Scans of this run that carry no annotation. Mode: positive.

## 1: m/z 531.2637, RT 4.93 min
strong (>30%): 119.0845
medium (5-30%): 120.0878 133.0632 135.0784 263.1233
weak (<5%): 107.0847 118.0840

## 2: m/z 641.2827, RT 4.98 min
strong (>30%): 119.0844 166.0366 175.0446 233.0731 300.1094 367.1478
medium (5-30%): 107.0870 129.0531 135.0767 144.0244 153.0292 242.0843 245.0265 245.0916 279.1053 301.1095 337.0902 391.1277 434.1807 437.1875 438.1945 471.1637

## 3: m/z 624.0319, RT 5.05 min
strong (>30%): 622.0283
medium (5-30%): 540.0051
weak (<5%): 331.9527 393.9707 455.9868 475.9935 477.9889 558.0163 624.0331

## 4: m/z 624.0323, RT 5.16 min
strong (>30%): 622.0291
medium (5-30%): 477.9885 540.0052
weak (<5%): 393.9696 413.9756 415.9720 455.9867 475.9930 558.0137 624.0327

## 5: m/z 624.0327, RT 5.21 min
strong (>30%): 622.0289
medium (5-30%): 540.0045
weak (<5%): 393.9696 415.9696 455.9865 475.9934 477.9890 558.0139 624.0328

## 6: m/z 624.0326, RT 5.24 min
strong (>30%): 622.0287
medium (5-30%): 477.9883 540.0046
weak (<5%): 393.9704 413.9779 415.9717 455.9868 475.9934 558.0135 624.0330

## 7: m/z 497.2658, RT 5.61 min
strong (>30%): 184.0728 337.2743 457.2309 473.1957
medium (5-30%): 120.9644 140.0690 173.0290 179.9341 182.0842 195.0053 201.0071 207.0353 228.9729 290.9274 309.6655 313.2766 394.1668 407.2737 439.2213 455.1877 457.1787 458.2323

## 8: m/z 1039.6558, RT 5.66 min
strong (>30%): 520.3311
medium (5-30%): 104.1063 184.0710 502.3194 521.3347 522.3408 542.3137 1039.6536
weak (<5%): 483.2429 503.3250 543.3195

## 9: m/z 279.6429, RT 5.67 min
strong (>30%): 112.9912 118.9191 136.9288 162.9443 180.9544 184.0699
medium (5-30%): 104.1065 126.0014 135.9217 149.0208 154.9403 166.0597 172.9498 181.0215 185.0708 192.9547 198.9653 210.9649 226.0138 228.9795 236.9825 258.0353

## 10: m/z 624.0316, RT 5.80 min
strong (>30%): 622.0288
medium (5-30%): 540.0050 558.0164
weak (<5%): 393.9698 413.9749 415.9707 455.9868 475.9930 477.9881 541.0079 624.0306

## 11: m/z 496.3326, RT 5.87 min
strong (>30%): 184.0715
medium (5-30%): 104.1064 124.9988 185.0741 496.3317
weak (<5%): 258.1065 313.2688 478.3211

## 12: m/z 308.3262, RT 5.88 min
strong (>30%): 104.1054 112.9902 184.0707
medium (5-30%): 118.9225 130.9995 135.9222 136.9261 154.9375 162.9451 167.0393 180.9510 185.0711 192.9550 198.9655 203.0909 210.9611 225.9976 240.0283 255.0031 258.0308 295.1945 296.0457

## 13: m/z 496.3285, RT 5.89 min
strong (>30%): 104.1051 184.0700
medium (5-30%): 124.9970 185.0715 313.2637 478.3137 496.3252
weak (<5%): 166.0581 258.1024

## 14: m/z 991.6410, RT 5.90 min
strong (>30%): 496.3250
medium (5-30%): 104.1046 184.0679 497.3274 991.6401
weak (<5%): 478.3144 498.3288

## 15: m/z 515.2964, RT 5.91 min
strong (>30%): 104.1042 313.2625 459.2334
medium (5-30%): 146.9776 162.9412 184.0685 314.2672 449.1818 460.2359 478.3129
weak (<5%): 180.9508 198.9614 203.0380 240.0920 257.2405 334.9522 415.2074 419.2401 437.1839 479.3160 485.7667 515.2974

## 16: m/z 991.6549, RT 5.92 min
strong (>30%): 496.3309
medium (5-30%): 104.1057 184.0704 478.3198 497.3338 991.6531
weak (<5%): 498.3350 518.3105

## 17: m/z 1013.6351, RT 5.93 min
strong (>30%): 365.2609 518.3129
medium (5-30%): 104.1061 161.0916 166.0496 184.0697 339.1903 339.2819 365.0802 366.2661 367.2721 459.2384 496.3321 497.3327 506.2782 507.2841 508.2846 519.3223 520.3208 539.2673 1013.6206
weak (<5%): 524.2604

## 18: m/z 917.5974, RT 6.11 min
strong (>30%): 339.2888 438.2964 480.3077
medium (5-30%): 155.0098 216.0621 266.2841 284.2942 340.2915 419.2545 420.2851 439.3000 462.2965 481.3106
weak (<5%): 198.0530 265.2542 267.2849 285.2964 308.2923 341.2943 364.2613 463.2986 482.3110

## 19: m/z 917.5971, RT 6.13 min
strong (>30%): 339.2892 438.2963 462.2967 480.3072
medium (5-30%): 266.2837 284.2939 308.2935 340.2921 419.2560 420.2856 439.2990 463.3022 481.3099
weak (<5%): 104.1090 155.0102 216.0627 265.2550 267.2872 285.2961 309.3002 341.2967 482.3143

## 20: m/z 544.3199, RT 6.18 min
strong (>30%): 485.2481
medium (5-30%): 104.1042 146.9772 339.2784 486.2503 544.3191
weak (<5%): 105.1063 184.0670 340.2814 441.2186 487.2533 504.3251

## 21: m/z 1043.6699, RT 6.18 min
strong (>30%): 522.3388
medium (5-30%): 104.1043 184.0680 504.3279 523.3408 524.3423 1043.6707

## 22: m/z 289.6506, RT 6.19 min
strong (>30%): 124.9976 184.0687 237.9863 240.0921 255.9959
medium (5-30%): 130.9946 154.9354 157.0172 163.0094 165.0207 166.0581 167.0289 188.9247 192.9489 195.9216 196.9238 199.9300 206.9197 222.9373 255.0021 258.0111 268.9987

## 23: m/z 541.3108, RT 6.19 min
strong (>30%): 104.1046 485.2483
medium (5-30%): 146.9775 184.0684 339.2782 475.1967 486.2492 504.3268 541.3132
weak (<5%): 162.9413 163.0102 240.0932 321.2008 339.2106 340.2825 441.2255 457.1837 504.2576 505.3293 511.7764

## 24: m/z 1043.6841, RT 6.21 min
strong (>30%): 184.0707 522.3448
medium (5-30%): 104.1057 485.2573 523.3495 524.3510 544.3279 1043.6846
weak (<5%): 105.1086 116.0621 126.0705 185.0764 227.9997 258.1064 410.3135 504.3339 505.3310 510.3397 519.2252 522.4681 532.3302 545.3267

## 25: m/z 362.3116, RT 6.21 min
strong (>30%): 308.3256 326.3362
medium (5-30%): 309.3282 327.3391
weak (<5%): 95.0852 96.0880 97.0989 109.1007 137.1334 141.1242 151.1462 155.1386 183.1707 184.0692 228.8619 257.0032 275.1581 305.1924 308.9498 325.1995 327.2962 328.3447

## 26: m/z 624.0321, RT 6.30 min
strong (>30%): 622.0286
medium (5-30%): 477.9879 540.0043
weak (<5%): 351.9604 393.9715 415.9727 455.9857 475.9935 558.0167 624.0349

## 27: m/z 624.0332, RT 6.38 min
strong (>30%): 622.0284
medium (5-30%): 477.9889 540.0042
weak (<5%): 331.9532 393.9701 413.9763 415.9751 455.9861 475.9937 541.0087 558.0144 624.0323

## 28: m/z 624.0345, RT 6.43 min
strong (>30%): 622.0286
medium (5-30%): 477.9884 540.0048 558.0157
weak (<5%): 393.9700 413.9754 415.9718 455.9866 475.9915 624.0320

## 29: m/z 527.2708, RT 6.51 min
strong (>30%): 164.0065 367.2802 389.2571 441.2292 487.2358
medium (5-30%): 120.9648 136.9280 154.9385 173.0145 176.9871 184.0695 227.1969 260.1658 308.9450 333.9664 339.2152 341.2968 367.3210 368.2825 405.0139 457.2053 475.2071

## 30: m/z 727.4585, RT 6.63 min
strong (>30%): 727.4578
medium (5-30%): 184.0763
weak (<5%): 104.1094 133.0838 155.0119 163.0195 200.1217 233.9788 242.2046 253.8746 283.9729 333.0768 337.2002 337.2816 342.3109 392.0620 477.2217 514.2852 517.7486 521.1872 570.2480 592.2491

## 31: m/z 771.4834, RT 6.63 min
strong (>30%): 771.4838
medium (5-30%): 184.0729 185.0751
weak (<5%): 126.9488 146.9814 149.1291 171.0968 189.9869 265.1650 291.1322 292.2424 295.1755 334.2423 335.0677 341.3038 390.7249 434.3081 443.0636 476.4262 555.5248 629.5474 710.1606

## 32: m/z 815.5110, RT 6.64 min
strong (>30%): 184.0731 815.5112
medium (5-30%): 185.0764
weak (<5%): 111.1176 129.0538 133.1023 159.0871 186.0776 212.1353 292.2288 328.0316 378.2333 385.1342 421.2690 483.2143 514.1368 529.2596 592.1471 629.5494 630.5473 751.3440 813.8289

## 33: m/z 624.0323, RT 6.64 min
strong (>30%): 622.0289
medium (5-30%): 477.9891 540.0052
weak (<5%): 184.0732 393.9702 455.9862 475.9919 541.0070 558.0158 624.0325

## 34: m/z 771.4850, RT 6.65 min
strong (>30%): 771.4850
medium (5-30%): 184.0722
weak (<5%): 54.9051 149.0986 161.1017 173.1466 185.0780 193.1315 215.0910 224.1060 266.1597 270.1994 398.2761 402.0871 407.1772 419.1749 491.3495 618.2736 624.7853 630.5364 631.5609 686.0547

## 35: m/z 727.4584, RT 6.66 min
strong (>30%): 727.4601
medium (5-30%): 184.0732
weak (<5%): 62.0130 123.0443 165.1613 202.0922 215.0229 230.1181 240.1148 255.1590 291.2313 337.2216 342.3131 356.9619 371.2226 383.0228 473.2513 612.4207 622.0294 626.7196 702.3109 725.1988

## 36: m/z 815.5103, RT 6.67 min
strong (>30%): 184.0730 815.5090
medium (5-30%): 185.0764 207.9976 629.5559
weak (<5%): 104.1124 207.1677 208.0642 227.1096 338.3066 352.8390 359.2603 376.2856 419.1779 421.3001 457.7014 533.4017 592.9165 631.5628 683.4238 797.7872 811.5625

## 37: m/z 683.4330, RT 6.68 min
strong (>30%): 683.4332
weak (<5%): 55.0392 133.0874 156.0754 184.0730 185.0798 213.0135 215.0841 249.2120 269.1320 271.1511 283.1563 310.1307 331.1657 341.2975 359.2566 372.2152 419.1866 434.8884 464.2782 597.3287 622.0285

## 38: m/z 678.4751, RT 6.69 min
strong (>30%): 133.0873 165.0934 177.1103 184.0738 247.2059 291.2305 292.2341
medium (5-30%): 119.0488 131.0718 147.0829 178.1180 209.1169 221.1359 248.2107 265.1632 273.2242 315.1815 380.3084 383.2444 535.3021 661.4512 678.4672

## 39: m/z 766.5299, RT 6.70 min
strong (>30%): 133.0852 147.0826 165.0872 177.1126 184.0735 291.2315
medium (5-30%): 120.0856 121.0627 175.0968 185.0766 191.1119 207.1405 211.1317 221.1387 273.2225 341.3016 403.2319 433.4967 509.3925 557.1894 622.0209 766.5195

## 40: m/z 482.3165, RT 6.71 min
strong (>30%): 341.2993
medium (5-30%): 310.3046 342.3022
weak (<5%): 95.0838 98.9828 155.0081 173.0172 216.0598 311.3068 343.3055

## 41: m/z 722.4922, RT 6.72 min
strong (>30%): 133.0844 177.1095 184.0707 247.2020 273.2168 291.2257 722.4918
medium (5-30%): 121.0634 147.0790 163.1077 165.0890 175.0934 193.1146 211.1280 221.1343 235.1300 245.1860 271.2005 292.2279 341.1151 705.4545 706.4708

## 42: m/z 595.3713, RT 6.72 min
strong (>30%): 595.3705
weak (<5%): 111.0393 124.9948 140.0642 170.0889 184.0716 186.0822 214.1431 215.0545 243.1130 263.2063 271.1482 277.9845 319.1874 455.3664 465.2265 477.2175 489.7745 509.2632 510.2714 560.2159 593.3817

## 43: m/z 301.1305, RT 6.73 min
strong (>30%): 136.9274 154.9362 192.9486
medium (5-30%): 102.9227 118.9153 121.0136 123.1038 138.0105 152.9999 155.0088 159.0188 161.0607 171.0143 172.9454 185.9442 202.0256 203.0852 210.9579 211.9657 237.0906 299.3332 301.1326

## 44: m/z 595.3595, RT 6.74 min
strong (>30%): 595.3586
weak (<5%): 111.0359 133.0667 171.0518 184.0759 200.0903 209.9649 226.1051 259.1086 264.0207 271.1447 271.9799 284.1672 292.2234 301.1317 317.1904 318.0173 319.2125 325.1606 335.1057 340.2827 509.2539

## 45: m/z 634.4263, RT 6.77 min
strong (>30%): 133.0810 177.1037 184.0655 247.1969 291.2196
medium (5-30%): 121.0587 147.0750 163.1045 165.0850 167.1005 175.0903 191.1003 210.1138 221.1261 248.1998 273.2108 289.2420 292.2240 336.2468 506.3363 573.3738 634.4271

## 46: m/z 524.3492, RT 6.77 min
strong (>30%): 184.0664
medium (5-30%): 104.1032 124.9950 185.0690 341.2915 506.3383 524.3491
weak (<5%): 258.0985

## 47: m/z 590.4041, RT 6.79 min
strong (>30%): 133.0814 147.0737 165.0837 177.1065 209.1102 247.1964 248.2021 291.2219
medium (5-30%): 119.0829 121.0597 163.1051 191.0984 193.1176 253.1306 273.2130 292.2231 313.2011 335.2459 403.2144 447.2439 573.3813 590.4063

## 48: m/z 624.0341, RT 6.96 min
strong (>30%): 622.0289
medium (5-30%): 477.9876 540.0053 558.0159
weak (<5%): 393.9709 415.9739 455.9886 475.9912 541.0054 624.0339

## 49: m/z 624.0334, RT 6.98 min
strong (>30%): 622.0291
medium (5-30%): 477.9888 540.0056
weak (<5%): 393.9701 415.9733 455.9872 475.9939 541.0084 558.0143 624.0312

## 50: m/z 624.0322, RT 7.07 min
strong (>30%): 622.0287
medium (5-30%): 477.9878 540.0040 558.0138
weak (<5%): 323.2532 393.9688 413.9759 455.9875 475.9930 624.0322

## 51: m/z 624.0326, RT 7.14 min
strong (>30%): 622.0287
medium (5-30%): 477.9883 540.0053
weak (<5%): 393.9683 413.9750 415.9713 455.9840 475.9930 558.0150 624.0318

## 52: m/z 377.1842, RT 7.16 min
strong (>30%): 375.2485 377.1847
medium (5-30%): 129.0538 149.0369 155.1480 158.9944 161.1320 176.9970 179.0658 189.9868 203.1022 205.0274 222.1585 225.0503 244.1699 251.0794 253.1530 254.0774 269.9021 295.1898 321.2098 339.2416

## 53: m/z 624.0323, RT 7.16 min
strong (>30%): 622.0286
medium (5-30%): 540.0059
weak (<5%): 393.9695 413.9780 415.9725 457.9823 475.9926 477.9880 558.0168 624.0346

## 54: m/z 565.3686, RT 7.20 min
strong (>30%): 565.3682
medium (5-30%): 120.1030 133.0639 165.0258 184.0746 197.0796 207.0332 217.1590 218.1594 226.1968 244.1336 260.1619 261.1665 331.1369 337.2042 341.1937 346.1826 347.1789 349.2858 443.7123 504.3476 507.3620

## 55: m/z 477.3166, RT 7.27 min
strong (>30%): 477.3194
medium (5-30%): 123.1148 127.0362 146.9862 156.0740 191.1476 198.0827 215.1424 232.8278 271.1805 283.0525 283.2699 295.9888 300.9339 312.1151 337.1553 372.7906 379.1538 439.1643 439.3934 455.1490 475.3036

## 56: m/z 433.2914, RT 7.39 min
strong (>30%): 433.2902
medium (5-30%): 112.0497 151.0212 174.1446 181.0316 195.0506 201.1580 205.0161 239.0964 241.0984 262.2277 263.1040 271.0758 284.1003 289.1786 321.2363 323.2002 337.2060 349.1931 363.0795 363.2416 373.3167

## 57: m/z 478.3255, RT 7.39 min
strong (>30%): 114.0915 126.9735 135.1165 149.1364 155.0688 156.9159 163.1493 176.9310 177.9583 195.0367 207.1420 262.8590 278.9906 279.1201 329.0839 344.1412 347.9573 365.8688 376.7350 399.6833 469.5355 478.3253

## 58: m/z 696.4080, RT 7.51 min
strong (>30%): 227.1267 511.3978 512.4014
medium (5-30%): 125.0957 126.1004 171.1042 184.0741 189.1077 229.1332 239.1025 245.1390 258.1285 267.2660 268.2718 307.0941 314.1627 341.3000 355.3039 419.1837 422.2689 511.3235 513.4076

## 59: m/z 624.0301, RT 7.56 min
strong (>30%): 622.0289
medium (5-30%): 477.9875 540.0046 558.0146
weak (<5%): 331.9545 393.9693 413.9777 415.9721 455.9856 475.9930 541.0067 624.0329

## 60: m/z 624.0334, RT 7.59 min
strong (>30%): 622.0286
medium (5-30%): 477.9887 540.0060
weak (<5%): 331.9524 393.9682 413.9759 415.9702 455.9881 475.9925 541.0078 558.0157 624.0319

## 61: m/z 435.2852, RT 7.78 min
strong (>30%): 113.0005 169.0267 184.0727
medium (5-30%): 131.0076 141.9594 162.9538 169.0851 170.0320 173.9636 178.0988 183.0402 184.8870 217.0826 225.0258 242.9630 247.9614 266.2867 282.1511 321.2469 339.2239 341.2353 351.1718

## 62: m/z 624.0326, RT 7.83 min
strong (>30%): 622.0289
medium (5-30%): 477.9893 540.0051
weak (<5%): 289.9454 331.9536 351.9578 393.9697 413.9762 415.9728 455.9861 475.9925 558.0157 624.0312

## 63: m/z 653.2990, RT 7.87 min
strong (>30%): 337.0230 393.0857 523.1586 525.1699 579.2255 597.2350 635.2968 653.2926
medium (5-30%): 145.1038 181.0269 184.0746 185.0739 300.1069 391.0686 467.1052 469.1191 478.3226 541.1740 580.2309 581.2355 598.2420 636.2883

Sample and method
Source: Homo sapiens
Mass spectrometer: maXis
Sample: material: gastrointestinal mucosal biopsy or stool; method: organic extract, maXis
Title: Human dataset
Keywords: Human, Gastrointestinal tract
